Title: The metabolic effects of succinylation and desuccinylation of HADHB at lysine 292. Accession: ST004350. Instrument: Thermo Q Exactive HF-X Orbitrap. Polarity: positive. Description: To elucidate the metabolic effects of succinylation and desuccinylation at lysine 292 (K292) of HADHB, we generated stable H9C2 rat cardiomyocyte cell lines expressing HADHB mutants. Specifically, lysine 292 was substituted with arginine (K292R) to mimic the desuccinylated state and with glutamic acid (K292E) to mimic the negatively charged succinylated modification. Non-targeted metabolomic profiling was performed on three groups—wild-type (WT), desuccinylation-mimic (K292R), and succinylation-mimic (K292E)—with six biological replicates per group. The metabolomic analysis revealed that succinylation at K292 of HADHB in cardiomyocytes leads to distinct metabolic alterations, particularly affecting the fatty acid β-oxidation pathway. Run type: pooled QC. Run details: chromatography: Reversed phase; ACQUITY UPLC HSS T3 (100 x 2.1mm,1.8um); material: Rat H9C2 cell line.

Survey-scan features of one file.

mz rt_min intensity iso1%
278.160 1.21 3.4e6 -
153.128 1.21 3.3e6 -
161.128 1.22 9.1e6 -
132.120 1.22 7.1e6 -
382.865 1.22 4.4e6 -
199.169 1.22 3.5e6 -
132.127 1.22 2.8e6 -
203.053 1.23 4.0e6 -
183.110 1.23 3.5e6 -
294.155 1.24 7.5e6 16
176.066 1.24 7.1e6 -
306.080 1.24 6.8e6 -
291.070 1.24 5.2e6 -
269.088 1.24 5.0e6 -
276.144 1.24 4.5e6 -
245.150 1.24 2.7e6 -
355.070 1.24 2.1e6 -
88.040 1.26 4.3e6 -
213.983 1.26 1.6e6 -
173.985 1.27 3.6e6 -
142.026 1.27 2.7e6 -
369.352 1.27 2.6e6 -
240.109 1.27 2.1e6 -
313.235 1.27 1.7e6 -
291.907 1.27 1.6e6 -
83.050 1.27 1.4e6 -
139.112 1.28 4.0e6 -
635.142 1.28 3.7e6 -
217.048 1.28 3.7e6 -
143.107 1.28 2.8e6 -
310.087 1.28 2.1e6 -
153.054 1.28 1.4e6 -
114.062 1.28 1.2e6 -
82.946 1.28 1.2e6 -
161.081 1.28 1.0e6 -
229.099 1.29 2.1e6 -
206.056 1.29 1.8e6 -
197.079 1.29 1.0e6 -
119.049 1.31 7.1e6 -
147.044 1.31 4.6e6 -
